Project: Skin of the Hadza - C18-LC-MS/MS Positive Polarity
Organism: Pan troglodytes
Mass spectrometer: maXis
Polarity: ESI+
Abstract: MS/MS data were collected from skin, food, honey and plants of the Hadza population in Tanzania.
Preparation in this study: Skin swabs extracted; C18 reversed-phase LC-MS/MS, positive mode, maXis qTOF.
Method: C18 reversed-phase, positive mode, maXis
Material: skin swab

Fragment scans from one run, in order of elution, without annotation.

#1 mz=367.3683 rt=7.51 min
367.368 <100>
111.078 <30>
347.167 <27>
250.252 <26>
180.168 <23>
325.279 <22>
337.318 <22>
321.318 <20>
123.095 <20>
305.265 <20>
365.343 <18>
348.320 <17>
216.924 <17>
281.323 <17>
307.290 <16>
321.286 <16>
364.990 <16>
304.130 <15>
309.154 <15>
152.098 <14>
136.080 <14>
194.938 <14>

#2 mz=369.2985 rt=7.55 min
369.299 <100>
329.220 <8>
257.156 <8>
350.416 <8>
316.210 <7>
271.166 <7>
292.259 <7>
245.174 <7>
367.365 <7>
309.161 <6>
204.834 <6>
154.117 <6>
168.102 <6>
211.237 <6>
351.351 <6>
254.107 <5>
172.098 <5>
367.345 <5>
255.059 <5>
303.236 <5>
167.150 <5>
101.057 <5>

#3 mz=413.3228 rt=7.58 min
413.325 <100>
411.363 <28>
348.335 <7>
355.241 <6>
411.404 <6>
137.135 <5>
352.279 <5>
149.131 <5>
175.111 <5>
371.153 <5>
368.359 <5>
354.271 <5>
300.831 <4>
367.139 <4>
189.130 <4>
365.351 <4>
349.334 <4>
357.143 <4>
410.372 <4>
341.291 <4>
216.918 <4>
301.186 <3>

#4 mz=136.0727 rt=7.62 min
136.073 <100>
117.959 <14>
121.087 <13>
129.058 <13>

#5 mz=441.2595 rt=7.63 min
441.264 <100>
380.260 <63>
349.330 <60>
425.372 <57>
293.251 <56>
310.252 <56>
423.437 <56>
112.121 <53>
218.191 <53>
132.983 <51>
299.040 <49>
371.234 <49>
123.115 <45>
325.350 <45>
380.923 <43>
376.327 <40>
376.354 <40>
130.094 <39>
411.395 <37>
225.168 <35>
438.449 <35>
204.143 <32>

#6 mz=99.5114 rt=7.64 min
98.008 <100>
99.509 <30>
96.299 <8>

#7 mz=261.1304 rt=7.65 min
261.130 <100>
219.008 <36>
244.237 <31>
225.016 <31>
202.901 <25>
193.016 <25>
161.123 <22>
182.155 <20>
156.021 <12>
239.999 <10>
121.096 <3>
137.028 <3>
198.837 <3>

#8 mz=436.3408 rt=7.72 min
436.341 <100>
360.324 <60>
406.325 <60>
407.337 <56>
89.058 <36>
323.306 <31>
360.046 <29>
182.050 <27>
335.269 <27>
420.340 <27>
421.356 <26>
371.326 <25>
349.148 <24>
408.338 <24>
90.975 <24>
404.309 <23>
362.325 <22>
271.081 <20>
164.916 <20>
216.930 <20>
360.378 <20>
380.140 <20>

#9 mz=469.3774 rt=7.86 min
469.382 <100>
299.237 <38>
164.151 <35>
467.435 <34>
299.120 <33>
237.052 <32>
253.098 <32>
413.763 <32>
225.082 <29>
301.211 <28>
393.347 <28>
452.397 <28>
89.060 <27>
138.905 <27>
361.380 <27>
405.330 <27>
381.327 <26>
403.746 <26>
427.286 <26>
467.040 <26>
155.059 <25>
390.294 <25>

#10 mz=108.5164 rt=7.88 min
98.010 <100>
77.582 <85>

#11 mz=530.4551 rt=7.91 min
530.454 <100>
485.698 <32>
153.127 <29>
220.181 <24>
521.370 <24>
184.886 <23>
287.183 <22>
219.085 <22>
237.165 <22>
354.332 <22>
163.116 <21>
262.170 <21>
308.300 <21>
359.168 <21>
528.874 <21>
83.059 <21>
487.229 <21>
124.084 <20>
221.141 <20>
406.336 <20>
147.045 <20>
320.260 <19>

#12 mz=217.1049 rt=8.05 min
217.106 <100>
174.102 <27>
172.101 <21>
157.069 <20>
199.085 <20>
151.936 <19>
215.093 <16>
119.057 <6>
88.972 <2>
144.932 <2>
173.188 <2>
188.011 <2>

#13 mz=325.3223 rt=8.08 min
325.323 <100>
285.280 <23>
323.308 <18>
114.095 <13>
145.109 <12>
127.085 <12>
309.302 <11>
235.134 <11>
212.088 <10>
235.204 <10>
309.204 <9>
89.060 <9>
218.133 <9>
323.367 <9>
237.132 <8>
282.322 <8>
199.175 <8>
282.282 <8>
283.938 <7>
203.134 <7>
240.059 <7>
303.864 <7>

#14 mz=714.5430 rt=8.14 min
268.114 <100>
133.084 <83>
249.138 <79>
714.539 <74>
274.220 <63>
543.158 <61>
667.370 <61>
301.143 <60>
162.908 <58>
484.793 <56>
354.834 <55>
365.873 <55>
371.232 <55>
224.171 <54>
711.385 <54>
420.859 <52>
435.015 <52>
253.010 <51>
574.870 <49>
433.355 <48>
303.147 <47>
431.027 <47>

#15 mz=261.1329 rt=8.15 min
261.134 <100>
184.101 <40>
147.055 <33>
101.071 <25>
245.125 <21>
244.123 <17>
196.229 <2>

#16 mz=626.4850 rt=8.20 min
133.085 <100>
118.094 <83>
561.360 <79>
117.093 <77>
297.250 <76>
127.145 <72>
245.199 <71>
623.423 <70>
357.295 <67>
166.126 <65>
465.371 <65>
623.603 <65>
254.057 <64>
496.276 <64>
257.243 <63>
535.249 <63>
204.067 <61>
235.134 <61>
408.254 <60>
111.078 <59>
127.047 <59>
389.266 <58>

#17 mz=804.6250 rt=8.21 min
804.630 <100>
466.221 <21>
317.981 <21>
256.083 <21>
337.096 <21>
159.114 <19>
257.252 <19>
396.905 <19>
406.340 <19>
517.375 <19>
161.021 <18>
284.820 <18>
245.997 <17>
475.396 <17>
470.411 <17>
802.034 <17>
378.971 <15>
640.516 <15>
525.105 <14>
735.491 <14>
430.309 <14>
440.702 <14>

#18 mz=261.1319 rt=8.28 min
261.133 <100>
229.904 <18>
182.204 <16>
175.111 <14>
244.117 <12>
256.026 <11>
205.148 <4>
93.127 <1>
111.002 <1>
207.983 <1>

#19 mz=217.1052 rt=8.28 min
217.107 <100>
148.937 <50>
176.084 <41>
161.114 <8>
118.841 <4>

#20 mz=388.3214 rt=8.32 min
388.322 <100>
386.299 <37>
132.993 <26>
133.083 <23>
149.131 <22>
150.126 <22>
222.219 <21>
342.324 <21>
373.319 <19>
261.090 <18>
383.093 <17>
305.315 <17>
111.080 <17>
329.308 <16>
153.002 <16>
184.895 <16>
371.225 <15>
205.145 <14>
323.278 <14>
301.070 <14>
251.891 <13>
155.151 <9>

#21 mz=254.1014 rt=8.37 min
254.102 <100>
172.099 <81>
173.101 <23>
239.154 <23>
169.162 <22>
172.861 <21>
168.180 <20>
188.101 <19>
123.116 <19>
236.954 <19>
139.984 <18>
151.095 <17>
162.984 <16>
179.144 <15>
196.117 <13>
169.030 <13>
232.134 <12>
87.043 <8>
182.177 <4>

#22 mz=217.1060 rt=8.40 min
217.105 <100>
133.932 <18>
155.070 <16>
136.076 <15>
156.830 <2>
169.972 <2>

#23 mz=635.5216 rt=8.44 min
635.520 <100>
633.160 <56>
389.249 <54>
108.083 <43>
329.246 <34>
178.128 <33>
226.950 <33>
117.090 <31>
337.763 <31>
187.109 <31>
193.143 <28>
633.422 <28>
175.137 <28>
186.129 <28>
215.137 <26>
337.237 <26>
144.076 <26>
624.966 <26>
160.922 <25>
633.799 <25>
207.154 <24>
378.401 <24>

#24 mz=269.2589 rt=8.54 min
269.258 <100>
99.118 <34>
86.103 <32>
251.250 <32>
155.049 <30>
101.055 <30>
142.061 <27>
132.986 <27>
241.057 <25>
186.115 <24>
142.937 <22>
208.981 <22>
267.277 <22>
172.096 <15>
160.972 <12>
168.066 <9>

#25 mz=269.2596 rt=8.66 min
269.258 <100>
86.103 <33>
129.902 <31>
226.163 <28>
135.004 <28>
191.109 <27>
199.000 <25>
189.114 <24>
82.945 <21>
200.090 <20>
101.059 <20>
186.115 <19>
195.124 <19>
203.051 <18>
244.962 <18>
223.156 <17>
133.098 <16>
240.850 <11>
200.856 <11>
90.971 <9>

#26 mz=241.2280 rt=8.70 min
241.228 <100>
97.101 <56>
153.105 <56>
184.883 <47>
107.965 <46>
85.097 <40>
197.084 <40>
198.219 <40>
201.126 <31>
195.082 <16>
214.853 <5>

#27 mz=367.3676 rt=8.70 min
367.368 <100>
365.353 <73>
96.079 <49>
82.947 <43>
350.342 <41>
158.965 <41>
308.148 <41>
224.092 <39>
301.218 <38>
184.886 <33>
185.167 <33>
315.220 <33>
252.873 <32>
365.138 <32>
351.347 <31>
256.971 <30>
348.331 <29>
365.263 <28>
321.863 <28>
193.964 <27>
231.023 <27>
296.290 <27>

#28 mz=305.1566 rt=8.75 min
305.158 <100>
90.976 <25>
182.093 <22>
146.912 <20>
191.079 <20>
280.160 <19>
107.967 <18>
249.124 <18>
220.134 <16>
234.938 <15>
257.127 <15>
185.105 <14>
253.198 <13>
263.830 <12>
286.206 <11>
219.182 <10>
239.082 <10>
80.947 <10>
157.962 <9>
266.209 <9>
269.913 <5>
113.060 <4>

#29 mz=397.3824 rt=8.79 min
147.114 <100>
395.398 <92>
397.385 <91>
395.354 <77>
149.132 <63>
175.179 <60>
95.084 <57>
285.265 <56>
158.993 <54>
81.070 <53>
173.072 <51>
232.158 <51>
253.182 <51>
207.217 <49>
111.117 <44>
156.135 <44>
158.963 <42>
217.201 <42>
351.183 <42>
109.102 <41>
315.301 <41>
161.133 <40>

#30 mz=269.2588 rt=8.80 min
269.259 <100>
225.031 <33>
200.124 <28>
111.118 <27>
125.053 <26>
170.088 <24>
250.092 <24>
253.154 <24>
192.996 <23>
226.145 <23>
200.856 <19>
172.960 <12>
111.134 <8>
115.073 <7>
226.240 <7>

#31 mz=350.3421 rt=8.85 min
350.341 <100>
121.100 <11>
240.283 <10>
321.313 <10>
170.158 <9>
86.100 <8>
137.135 <8>
164.153 <8>
97.102 <8>
197.173 <8>
125.135 <7>
199.174 <7>
216.927 <7>
252.256 <7>
226.103 <7>
334.003 <7>
335.181 <7>
108.087 <7>
151.094 <7>
109.110 <6>
323.309 <6>
155.114 <6>

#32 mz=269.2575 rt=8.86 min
269.260 <100>
104.996 <28>
226.249 <26>
101.059 <20>
167.042 <19>
184.100 <18>
186.114 <17>
223.108 <17>
209.222 <16>
172.095 <16>
199.107 <15>
135.005 <14>
194.194 <13>
196.086 <13>
211.044 <13>
137.047 <11>
252.234 <8>
129.141 <7>
227.090 <4>
246.936 <3>

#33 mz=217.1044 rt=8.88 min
217.105 <100>
80.946 <42>
92.925 <38>
90.974 <36>
168.180 <27>
201.112 <24>
193.984 <22>
167.155 <21>
123.073 <21>
184.113 <18>
82.943 <13>
92.969 <7>

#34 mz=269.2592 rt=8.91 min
269.261 <100>
129.105 <48>
209.078 <43>
183.092 <42>
208.091 <39>
226.257 <36>
226.147 <35>
210.143 <34>
143.997 <32>
185.135 <32>
111.117 <32>
183.047 <32>
132.990 <30>
183.111 <30>
184.891 <29>
162.198 <27>
196.177 <22>
113.986 <21>
197.070 <19>
217.191 <18>
232.940 <10>
228.765 <7>

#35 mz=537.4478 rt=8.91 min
537.448 <100>
444.305 <13>
535.401 <12>
407.148 <11>
371.176 <11>
475.190 <11>
223.111 <10>
303.974 <9>
197.120 <9>
245.806 <9>
156.024 <9>
167.181 <9>
221.141 <8>
226.949 <8>
334.108 <8>
368.027 <8>
260.046 <8>
129.101 <7>
143.084 <7>
175.011 <7>
221.176 <7>
401.352 <7>

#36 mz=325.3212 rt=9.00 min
325.323 <100>
261.105 <23>
212.142 <21>
213.131 <19>
158.966 <19>
116.973 <18>
308.224 <17>
97.103 <17>
98.103 <16>
139.117 <16>
233.906 <16>
224.080 <15>
162.132 <15>
261.899 <15>
226.109 <15>
308.298 <15>
197.162 <14>
283.324 <14>
323.314 <14>
129.101 <14>
249.228 <14>
296.132 <14>

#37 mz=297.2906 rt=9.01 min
297.288 <100>
152.132 <17>
184.889 <17>
295.281 <16>
283.163 <15>
255.144 <15>
170.049 <13>
178.882 <12>
252.879 <12>
133.084 <12>
239.931 <12>
174.104 <10>
112.121 <10>
165.164 <10>
280.147 <10>
271.159 <9>
280.220 <9>
279.924 <9>
237.109 <8>
215.255 <5>
253.040 <4>
101.071 <3>

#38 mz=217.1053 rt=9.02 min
217.104 <100>
177.132 <12>
202.120 <12>
80.947 <11>
188.078 <10>
150.976 <10>
158.164 <10>
174.104 <9>
90.973 <9>
175.079 <8>
184.102 <8>
195.988 <5>
129.062 <4>

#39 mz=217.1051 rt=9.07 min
217.105 <100>
80.946 <31>
203.124 <30>
135.929 <19>
177.113 <19>
112.083 <16>
82.941 <13>
158.965 <12>
148.929 <12>
199.952 <7>
201.061 <5>

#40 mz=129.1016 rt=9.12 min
129.102 <100>
129.155 <10>
128.142 <5>
129.062 <4>

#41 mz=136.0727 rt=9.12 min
136.075 <100>
120.081 <27>

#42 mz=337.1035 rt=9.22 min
337.106 <100>
319.282 <33>
97.073 <20>
167.013 <18>
157.133 <17>
135.119 <16>
151.095 <16>
145.067 <16>
263.239 <16>
290.249 <16>
220.998 <16>
142.063 <16>
181.190 <15>
197.103 <15>
320.298 <15>
200.087 <14>
321.217 <13>
335.222 <13>
125.979 <13>
264.227 <13>
233.031 <13>
321.313 <13>

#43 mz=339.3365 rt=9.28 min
339.337 <100>
135.004 <60>
270.982 <33>
337.160 <33>
194.161 <29>
171.143 <29>
178.125 <28>
337.107 <28>
157.130 <25>
337.333 <25>
89.065 <24>
322.258 <23>
143.110 <22>
115.084 <22>
264.175 <22>
322.316 <21>
210.097 <21>
299.367 <20>
198.187 <20>
185.167 <19>
254.246 <17>
294.311 <17>

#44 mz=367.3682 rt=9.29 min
367.363 <100>
163.148 <34>
365.350 <31>
339.189 <29>
233.009 <27>
184.885 <27>
312.174 <27>
320.854 <27>
97.101 <26>
98.095 <25>
350.129 <25>
128.104 <25>
252.878 <25>
95.084 <24>
255.875 <24>
109.102 <23>
352.342 <22>
254.871 <22>
80.945 <21>
249.230 <21>
322.869 <21>
350.305 <21>

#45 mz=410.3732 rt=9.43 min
410.373 <100>
243.935 <45>
376.322 <44>
350.334 <36>
216.925 <35>
250.170 <34>
141.100 <33>
348.330 <33>
111.119 <30>
239.303 <29>
82.943 <28>
207.214 <27>
338.348 <26>
227.132 <25>
407.328 <24>
319.299 <24>
257.110 <23>
393.341 <23>
408.163 <23>
127.151 <22>
137.130 <22>
305.316 <22>

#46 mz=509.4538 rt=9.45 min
509.453 <100>
155.059 <19>
216.922 <16>
449.984 <16>
177.107 <16>
382.328 <16>
473.462 <15>
149.140 <15>
396.356 <15>
197.061 <14>
215.107 <14>
426.799 <14>
303.807 <13>
243.113 <13>
507.417 <13>
305.174 <13>
306.196 <12>
226.958 <12>
373.163 <12>
308.954 <12>
329.021 <12>
463.791 <12>

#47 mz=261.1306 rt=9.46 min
261.132 <100>
184.099 <11>
218.138 <10>
173.072 <10>
219.089 <10>
245.210 <10>
189.064 <9>
90.978 <9>
201.143 <9>
220.871 <9>
199.909 <7>
119.083 <6>
228.248 <6>
116.972 <5>
190.096 <2>
80.918 <1>
253.881 <1>

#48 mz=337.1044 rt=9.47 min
337.103 <100>
152.141 <32>
319.352 <28>
319.270 <25>
321.281 <24>
318.209 <22>
322.308 <22>
201.865 <20>
279.156 <20>
293.292 <20>
310.903 <20>
151.089 <19>
193.192 <19>
169.142 <18>
132.989 <18>
266.864 <17>
271.175 <17>
245.232 <17>
292.263 <17>
249.064 <14>
319.182 <14>
319.217 <14>

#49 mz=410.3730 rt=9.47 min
410.377 <100>
376.322 <40>
331.293 <26>
377.327 <23>
393.343 <22>
109.104 <19>
321.288 <19>
368.380 <18>
111.113 <18>
355.349 <17>
252.877 <16>
231.201 <16>
252.240 <15>
160.042 <15>
216.926 <15>
157.135 <15>
278.240 <14>
320.978 <14>
123.115 <14>
221.176 <14>
344.331 <14>
332.108 <13>

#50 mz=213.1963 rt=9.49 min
213.194 <100>
146.039 <36>
195.087 <29>
140.040 <29>
182.103 <25>
197.105 <25>
199.983 <23>
148.977 <23>
170.189 <19>
211.124 <16>
170.025 <12>

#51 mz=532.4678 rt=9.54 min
532.469 <100>
195.126 <16>
184.886 <14>
385.101 <14>
232.130 <13>
303.893 <13>
362.217 <13>
488.768 <13>
529.389 <13>
530.410 <13>
245.998 <13>
327.083 <13>
107.072 <12>
193.068 <12>
305.073 <12>
363.323 <12>
117.002 <12>
296.861 <12>
399.195 <12>
162.013 <12>
270.988 <12>
365.125 <12>

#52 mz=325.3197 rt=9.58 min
325.321 <100>
90.977 <25>
158.963 <22>
199.176 <16>
228.224 <16>
210.114 <16>
140.044 <15>
83.086 <14>
309.167 <13>
193.068 <13>
116.086 <12>
136.068 <12>
199.000 <12>
282.324 <12>
95.084 <11>
125.130 <11>
266.098 <11>
111.113 <10>
211.179 <10>
283.089 <10>
240.097 <9>
129.105 <9>

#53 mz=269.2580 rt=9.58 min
269.259 <100>
132.988 <30>
90.976 <20>
200.866 <18>
130.123 <18>
186.112 <14>
239.154 <14>
133.984 <13>
197.164 <13>
111.117 <12>
129.102 <12>
172.100 <11>
240.220 <11>
233.085 <10>
104.988 <10>
162.152 <10>
228.128 <10>
233.188 <9>
226.246 <8>

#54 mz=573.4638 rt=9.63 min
143.016 <100>
515.415 <83>
124.084 <73>
329.214 <72>
351.886 <54>
196.124 <53>
387.210 <52>
529.433 <52>
188.165 <46>
570.444 <46>
227.123 <45>
409.171 <44>
164.918 <42>
516.413 <40>
130.101 <39>
571.464 <39>
125.093 <37>
513.016 <36>
227.959 <34>
302.211 <33>
513.440 <33>
178.130 <32>

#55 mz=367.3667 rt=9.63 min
367.368 <100>
97.097 <30>
324.350 <27>
211.208 <25>
120.091 <25>
354.352 <25>
155.108 <25>
269.259 <25>
323.302 <25>
111.119 <24>
350.346 <24>
125.082 <23>
172.100 <23>
182.184 <22>
96.921 <21>
365.340 <21>
310.125 <21>
126.031 <19>
129.100 <19>
224.202 <19>
282.277 <19>
360.384 <19>

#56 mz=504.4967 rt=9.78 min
319.286 <100>
151.094 <61>
320.289 <44>
487.470 <24>
504.503 <24>
467.355 <20>
488.480 <17>
97.100 <15>
142.165 <15>
238.178 <15>
437.869 <14>
501.363 <14>
181.141 <14>
260.901 <14>
134.090 <14>
89.056 <14>
144.997 <13>
126.084 <13>
184.884 <13>
381.446 <13>
183.207 <12>
243.963 <12>

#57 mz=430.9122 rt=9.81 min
226.952 <100>
429.302 <52>
362.925 <43>
158.964 <38>
163.102 <26>
227.957 <26>
217.099 <25>
364.848 <23>
250.884 <22>
95.085 <21>
322.883 <21>
429.252 <20>
401.219 <20>
428.427 <20>
294.937 <19>
218.922 <18>
300.889 <18>
305.284 <17>
90.973 <17>
159.967 <17>
313.161 <17>
161.017 <16>

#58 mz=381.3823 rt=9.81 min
381.381 <100>
175.955 <21>
338.346 <19>
337.312 <18>
352.315 <18>
111.115 <15>
195.137 <15>
315.194 <14>
320.290 <14>
142.117 <14>
226.198 <14>
379.375 <14>
347.277 <13>
362.350 <13>
158.965 <12>
252.129 <12>
107.964 <12>
363.311 <12>
336.337 <12>
231.204 <11>
243.948 <11>
313.143 <11>

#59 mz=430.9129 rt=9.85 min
226.951 <100>
158.963 <35>
429.315 <20>
429.382 <17>
227.959 <16>
246.210 <15>
414.060 <15>
225.078 <13>
254.090 <12>
308.946 <12>
90.974 <12>
293.189 <12>
155.056 <11>
254.150 <10>
319.114 <10>
248.929 <9>
134.999 <9>
224.088 <9>
318.124 <9>
161.014 <8>
226.251 <8>
293.094 <8>

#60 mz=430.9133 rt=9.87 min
226.951 <100>
158.962 <38>
90.974 <32>
294.946 <17>
226.868 <12>
429.314 <11>
135.003 <11>
197.058 <11>
166.123 <10>
362.928 <10>
395.216 <10>
227.956 <10>
195.807 <10>
424.256 <9>
429.246 <9>
266.974 <7>
428.365 <7>
217.035 <7>
176.911 <7>
243.085 <7>
331.130 <7>
339.338 <7>

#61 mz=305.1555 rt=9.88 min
305.155 <100>
207.124 <21>
200.176 <15>
167.049 <14>
123.106 <12>
147.112 <12>
239.084 <12>
219.169 <11>
245.166 <10>
260.173 <10>
303.143 <10>
263.199 <10>
181.034 <8>
256.998 <8>
162.935 <1>
249.010 <1>
285.203 <1>

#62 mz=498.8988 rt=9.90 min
226.951 <100>
158.961 <53>
362.925 <27>
294.938 <19>
332.865 <16>
455.126 <15>
103.039 <14>
430.911 <14>
224.079 <14>
452.805 <13>
472.250 <12>
226.986 <12>
497.190 <12>
215.184 <11>
320.856 <11>
431.242 <11>
313.098 <11>
433.350 <10>
90.976 <10>
227.952 <10>
229.008 <10>
227.254 <10>

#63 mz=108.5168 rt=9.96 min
98.013 <100>
97.009 <96>
87.004 <67>
90.949 <41>
106.017 <35>
105.014 <32>
99.016 <30>
89.009 <28>
97.990 <28>
107.016 <27>
98.941 <14>
100.000 <12>
98.110 <11>
100.871 <7>
97.073 <3>

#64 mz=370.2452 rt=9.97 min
124.086 <100>
368.351 <19>
272.886 <18>
132.006 <15>
175.152 <15>
255.855 <15>
340.860 <15>
350.336 <15>
204.881 <14>
368.418 <14>
169.070 <13>
350.117 <13>
135.114 <13>
214.920 <13>
226.260 <13>
251.941 <13>
312.195 <13>
370.245 <13>
125.088 <13>
266.208 <13>
344.836 <13>
183.172 <13>

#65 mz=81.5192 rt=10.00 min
79.016 <100>
